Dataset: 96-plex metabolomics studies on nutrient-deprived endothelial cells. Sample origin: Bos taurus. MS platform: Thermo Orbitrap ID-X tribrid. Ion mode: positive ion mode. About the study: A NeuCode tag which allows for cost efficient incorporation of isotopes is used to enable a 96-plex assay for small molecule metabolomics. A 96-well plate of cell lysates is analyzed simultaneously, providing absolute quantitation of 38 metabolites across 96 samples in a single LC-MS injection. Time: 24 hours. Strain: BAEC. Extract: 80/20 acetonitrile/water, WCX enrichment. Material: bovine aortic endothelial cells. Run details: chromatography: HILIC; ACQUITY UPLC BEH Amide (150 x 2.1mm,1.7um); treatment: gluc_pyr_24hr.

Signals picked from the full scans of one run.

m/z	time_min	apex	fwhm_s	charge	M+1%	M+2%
295.325	18.76	1.2e5	8	-	-	-
246.264	18.76	1.8e5	13	-	-	-
247.273	18.76	1.7e5	17	1	26	-
250.279	18.76	1.6e5	4	-	-	-
260.353	18.77	2.9e5	5	-	-	-
261.355	18.77	2.4e5	11	-	-	-
251.289	18.77	1.2e5	10	-	-	-
296.421	18.79	3.5e5	8	-	-	-
256.324	18.79	2.1e5	13	-	-	-
256.329	18.79	1.9e5	8	-	-	-
260.342	18.79	1.8e5	8	-	-	-
256.317	18.79	1.4e5	9	-	-	-
260.350	18.79	1.2e5	13	-	-	-
299.320	18.81	6.1e5	6	-	-	-
296.316	18.81	2.3e5	9	-	-	-
296.328	18.81	1.9e5	11	-	-	-
301.225	18.81	1.8e5	13	-	-	-
298.333	18.81	1.3e5	9	-	-	-
299.351	18.81	1.2e5	5	-	-	-
299.288	18.81	1.1e5	6	-	-	-
255.308	18.81	4.3e5	14	1	24	-
254.317	18.81	3.1e5	12	-	-	-
254.289	18.81	1.2e5	4	-	-	-
253.301	18.82	5.0e5	10	-	-	-
301.332	18.84	6.2e5	6	-	-	-
296.319	18.84	3.6e5	9	-	-	-
296.322	18.84	3.6e5	9	-	-	-
302.336	18.84	3.0e5	8	-	-	-
292.294	18.84	2.7e5	9	-	-	-
300.209	18.84	2.0e5	11	-	-	-
300.229	18.84	1.5e5	5	-	-	-
299.224	18.84	1.4e5	11	-	-	-
250.289	18.84	4.3e5	12	-	-	-
251.286	18.84	2.3e5	4	-	-	-
254.248	18.84	1.9e5	9	-	-	-
253.292	18.84	1.5e5	8	1	14	23
256.317	18.85	1.5e5	9	-	-	-
298.314	18.86	6.4e5	9	-	-	-
297.329	18.86	3.5e5	6	-	-	-
293.305	18.86	2.6e5	11	-	-	-
293.309	18.86	1.7e5	9	-	-	-
296.347	18.86	1.5e5	9	-	-	-
298.286	18.86	1.4e5	22	-	-	-
296.401	18.86	1.3e5	9	-	-	-
248.669	18.86	1.2e5	6	-	-	-
254.269	18.86	1.2e5	9	-	-	-
255.227	18.87	3.4e5	5	-	-	-
255.241	18.87	2.4e5	4	-	-	-
251.683	18.87	1.4e5	7	-	-	-
257.251	18.87	1.1e5	6	-	-	-
258.227	18.87	1.1e5	13	-	-	-
301.218	18.89	2.3e5	6	-	-	-
296.338	18.89	1.5e5	9	-	-	-
298.304	18.89	1.1e5	5	-	-	-
253.229	18.90	2.7e5	4	1	11	10
251.286	18.92	4.3e5	5	-	-	-
249.279	18.92	3.1e5	10	-	-	-
252.289	18.92	1.7e5	8	-	-	-
249.216	18.94	2.3e5	4	-	-	-
261.288	18.94	2.4e5	13	-	-	-
252.298	18.96	8.3e5	4	-	-	-
251.286	18.96	3.7e5	3	-	-	-
250.282	18.96	2.3e5	11	-	-	-
247.204	18.98	4.9e5	9	-	-	-
248.210	18.98	4.4e5	7	-	-	-
245.194	18.98	3.5e5	8	-	-	-
253.229	18.98	5.2e5	6	1	15	38
261.249	18.98	3.4e5	10	-	-	-
260.275	18.98	2.6e5	4	-	-	-
259.269	18.98	1.8e5	5	-	-	-
246.198	18.99	3.2e5	10	1	11	8
250.220	18.99	2.6e5	11	-	-	-
249.217	18.99	2.6e5	9	-	-	-
246.200	18.99	2.5e5	12	1	14	11
253.214	18.99	1.9e5	8	1	16	11
247.338	18.99	1.3e5	4	1	13	-
257.251	18.99	3.1e5	13	-	-	-
254.313	19.01	1.1e6	6	1	15	-
255.242	19.01	6.4e5	12	-	-	-
256.248	19.01	3.7e5	16	-	-	-
255.326	19.03	1.6e5	25	-	-	-
258.256	19.03	4.6e5	10	-	-	-
261.288	19.03	3.5e5	7	-	-	-
259.271	19.03	3.1e5	6	1	26	108
256.245	19.03	3.1e5	11	-	-	-
258.236	19.03	2.7e5	11	1	29	-
247.206	19.05	3.8e5	8	-	-	-
247.339	19.05	1.2e5	5	-	-	-
259.270	19.05	3.3e5	7	-	-	-
260.275	19.05	3.0e5	4	-	-	-
259.183	19.05	1.2e5	9	-	-	-
255.317	19.05	1.1e5	7	-	-	-
249.357	19.06	5.9e5	8	1	10	-
249.354	19.08	4.9e5	8	1	18	-
258.257	19.08	2.7e5	11	-	-	-
257.275	19.08	1.4e5	13	-	-	-
248.351	19.10	3.6e5	9	-	-	-
258.348	19.10	7.9e5	3	-	-	-
252.303	19.12	1.9e5	3	-	-	-
245.194	19.12	1.4e5	5	-	-	-
254.248	19.13	2.1e5	7	-	-	-
256.329	19.13	9.8e5	4	-	-	-
261.274	19.13	7.7e5	5	-	-	-
256.335	19.13	2.2e5	3	-	-	-
259.265	19.13	1.6e5	5	-	-	-
252.298	19.15	2.6e5	2	-	-	-
247.236	19.15	1.5e5	9	-	-	-
259.357	19.15	3.5e5	6	1	28	27
255.242	19.15	3.2e5	6	-	-	-
257.252	19.15	1.5e5	5	-	-	-
252.304	19.17	4.9e5	4	-	-	-
251.258	19.17	3.4e5	3	-	-	-
247.257	19.17	2.7e5	4	1	10	-
253.291	19.17	1.4e5	2	-	-	-
261.275	19.17	7.8e5	5	-	-	-
256.341	19.17	7.1e5	9	1	23	-
259.327	19.17	4.6e5	8	1	12	-
254.310	19.17	1.4e5	6	-	-	-
255.314	19.17	1.1e5	5	-	-	-
259.345	19.18	3.4e5	9	1	25	28
253.229	19.18	1.4e5	4	-	-	-
252.304	19.20	5.1e5	3	1	27	-
253.285	19.20	1.5e5	2	-	-	-
260.216	19.20	8.1e5	4	-	-	-
257.321	19.20	3.9e5	9	-	-	-
257.332	19.20	1.9e5	8	-	-	-
261.249	19.20	1.4e5	4	-	-	-
252.262	19.22	1.0e6	4	-	-	-
253.291	19.22	9.1e5	3	1	16	-
252.298	19.22	2.4e5	2	1	17	62
251.294	19.22	1.9e5	4	-	-	-
255.322	19.22	1.4e5	3	-	-	-
257.329	19.22	2.9e5	6	-	-	-
253.301	19.22	1.9e5	6	-	-	-
249.279	19.24	1.0e6	5	-	-	-
249.246	19.24	7.1e5	7	1	12	11
248.240	19.24	5.2e5	6	1	11	16
250.252	19.24	4.6e5	7	1	16	-
248.243	19.24	3.5e5	9	1	16	25
249.292	19.24	3.0e5	6	1	29	45
247.236	19.24	2.8e5	6	-	-	-
249.289	19.24	2.4e5	6	-	-	-
246.332	19.24	2.3e5	3	-	-	-
249.249	19.24	2.3e5	7	-	-	-
252.307	19.24	1.3e5	3	-	-	-
258.341	19.24	1.9e5	11	-	-	-
253.265	19.24	1.2e5	5	-	-	-
253.285	19.25	3.4e5	6	-	-	-
250.255	19.25	2.1e5	7	-	-	-
245.326	19.25	2.0e5	3	-	-	-
254.248	19.25	1.9e5	21	-	-	-
255.297	19.25	6.7e5	6	1	15	-
251.279	19.25	3.8e5	5	-	-	-
253.314	19.25	1.8e5	5	-	-	-
255.320	19.25	1.6e5	6	-	-	-
255.245	19.25	1.5e5	2	-	-	-
256.336	19.25	1.4e5	4	-	-	-
246.335	19.27	7.2e5	6	1	18	-
248.348	19.27	2.3e5	7	-	-	-
245.329	19.27	1.9e5	6	-	-	-
253.308	19.27	1.6e5	7	-	-	-
244.326	19.27	1.6e5	6	-	-	-
254.323	19.27	1.2e5	6	-	-	-
260.348	19.27	4.3e5	7	-	-	-
245.332	19.29	1.0e6	7	-	-	-
246.333	19.29	9.2e5	6	1	14	-
246.338	19.29	6.3e5	6	-	-	-
248.342	19.29	4.6e5	5	1	17	-
254.206	19.36	1.5e5	2	-	-	-
255.224	19.38	2.5e5	1	-	-	-
251.279	19.38	1.1e6	6	1	15	-
246.338	19.39	1.8e5	6	-	-	-
254.284	19.39	1.3e5	7	-	-	-
261.280	19.43	1.5e5	4	-	-	-
254.218	19.45	1.0e6	7	-	-	-
255.210	19.45	9.1e5	5	-	-	-
253.304	19.45	8.1e5	2	-	-	-
248.199	19.45	1.8e5	7	-	-	-
248.257	19.45	1.4e5	8	-	-	-
247.184	19.45	1.3e5	7	-	-	-
256.249	19.45	7.7e5	8	-	-	-
256.231	19.45	6.0e5	7	-	-	-
249.173	19.46	1.0e6	8	-	-	-
248.190	19.46	2.4e5	7	-	-	-
248.175	19.46	1.5e5	6	-	-	-
248.193	19.46	1.2e5	11	-	-	-
257.233	19.50	6.4e5	9	-	-	-
259.335	19.50	1.1e5	3	-	-	-
250.288	19.53	1.2e5	6	-	-	-
245.332	19.55	1.3e5	4	-	-	-
247.340	19.57	4.5e5	13	-	-	-
251.279	19.57	3.7e5	7	1	10	-
250.288	19.57	1.8e5	3	-	-	-
250.282	19.58	2.3e5	10	-	-	-
260.342	19.58	8.6e5	7	1	3	-
258.227	19.58	3.2e5	9	-	-	-
250.227	19.60	1.1e5	7	-	-	-
261.357	19.60	1.6e5	18	-	-	-
252.203	19.60	1.1e5	9	-	-	-
251.199	19.62	3.3e5	3	-	-	-
